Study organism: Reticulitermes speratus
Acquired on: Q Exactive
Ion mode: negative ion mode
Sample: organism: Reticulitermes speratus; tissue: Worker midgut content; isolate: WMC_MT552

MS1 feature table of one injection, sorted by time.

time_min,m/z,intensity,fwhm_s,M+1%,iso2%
18.80,425.8634,1.4e4,44,-,-
18.80,267.8481,1.4e4,47,-,-
18.82,332.8699,1.4e4,27,-,-
18.85,431.8916,1.4e4,42,-,-
18.85,377.9378,1.4e4,29,-,-
18.87,437.3380,3.0e4,9,-,-
18.87,465.8198,1.7e4,101,-,-
18.87,308.9068,1.6e4,116,-,-
18.90,452.8470,2.0e4,34,-,-
18.90,416.8812,1.6e4,24,-,-
18.92,356.9220,2.0e4,42,-,-
18.92,408.8601,1.8e4,22,-,-
18.92,476.8484,1.7e4,17,-,-
18.95,380.8999,2.0e4,206,-,-
18.95,562.8119,1.7e4,51,-,-
18.95,443.8649,1.6e4,9,-,-
18.95,374.8954,1.5e4,66,-,-
18.98,393.8933,2.9e4,42,-,-
18.98,248.8872,1.6e4,55,-,-
18.98,556.7953,1.4e4,11,-,-
19.00,521.8099,2.0e4,20,-,-
19.00,439.8142,1.9e4,18,-,-
19.05,257.9593,2.7e4,16,-,-
19.05,447.9235,1.7e4,18,-,-
19.05,498.7843,1.6e4,15,-,-
19.08,408.1607,2.8e4,12,-,-
19.08,343.1243,1.8e4,80,-,-
19.08,302.9430,1.7e4,90,-,-
19.08,343.8935,1.6e4,90,-,-
19.08,657.2564,1.6e4,18,-,-
19.08,451.8438,1.4e4,12,-,-
19.11,491.1893,2.4e4,8,-,-
19.11,349.9445,1.7e4,119,-,-
19.14,271.9708,2.0e4,34,-,-
19.14,379.8661,1.9e4,39,-,-
19.16,294.8853,1.6e4,130,-,-
19.16,476.8304,1.6e4,23,-,-
19.16,485.8396,1.4e4,41,-,-
19.19,336.8801,1.8e4,152,-,-
19.19,608.8100,1.8e4,69,-,-
19.19,337.9165,1.4e4,40,-,-
19.22,491.8242,1.7e4,8,-,-
19.22,523.7749,1.6e4,17,-,-
19.22,369.9219,1.4e4,10,-,-
19.25,443.8652,1.9e4,69,-,-
19.27,520.3610,1.6e4,7,-,-
19.27,429.8771,1.4e4,13,-,-
19.30,363.9043,1.4e4,31,-,-
19.33,437.8471,2.9e4,33,-,-
19.33,703.2623,1.7e4,42,-,-
19.33,322.9875,1.5e4,24,-,-
19.36,346.9244,1.9e4,65,-,-
19.39,337.9524,1.4e4,36,-,-
19.39,368.8894,1.4e4,36,-,-
19.41,426.8381,2.4e4,48,-,-
19.44,520.7772,1.7e4,9,-,-
19.47,586.8194,1.8e4,119,-,-
19.47,566.7723,1.6e4,11,-,-
19.47,589.7622,1.4e4,38,-,-
19.49,300.9622,1.9e4,52,-,-
19.49,340.8543,1.8e4,36,-,-
19.49,318.8914,1.5e4,37,-,-
19.49,442.8828,1.4e4,23,-,-
19.51,299.2591,2.1e4,16,-,-
19.51,468.8174,1.8e4,67,-,-
19.51,408.8602,1.5e4,8,-,-
19.51,573.7888,1.4e4,18,-,-
19.51,519.8314,1.4e4,23,-,-
19.51,460.8577,1.4e4,28,-,-
19.51,297.8273,1.4e4,23,-,-
19.54,438.9182,1.7e4,52,-,-
19.54,388.8416,1.6e4,14,-,-
19.57,348.8955,1.7e4,31,-,-
19.57,323.0286,1.6e4,165,-,-
19.60,427.8575,2.7e4,44,-,-
19.60,556.7957,1.7e4,26,-,-
19.60,526.8483,1.4e4,17,-,-
19.63,353.8959,3.2e4,56,-,-
19.63,330.8991,1.9e4,38,-,-
19.65,634.7602,1.6e4,20,-,-
19.65,495.8444,1.6e4,29,-,-
19.65,295.0434,1.5e4,224,-,-
19.65,402.9388,1.4e4,15,-,-
19.69,344.9788,1.8e4,21,-,-
19.69,547.1539,1.7e4,70,-,-
19.69,261.8511,1.4e4,27,-,-
19.69,505.8338,1.4e4,17,-,-
19.71,475.8105,2.2e4,45,-,-
19.74,412.8523,1.7e4,21,-,-
19.74,257.9933,1.6e4,38,-,-
19.74,313.2385,1.5e4,41,-,-
19.77,502.8581,1.6e4,40,-,-
19.77,534.8052,1.6e4,9,-,-
19.79,472.9047,1.7e4,27,-,-
19.79,248.9813,1.6e4,62,-,-
19.82,351.9416,1.4e4,29,-,-
19.87,318.9068,1.7e4,23,-,-
19.93,485.8397,2.1e4,122,-,-
19.93,446.8329,1.5e4,25,-,-
19.96,246.9262,1.8e4,87,-,-
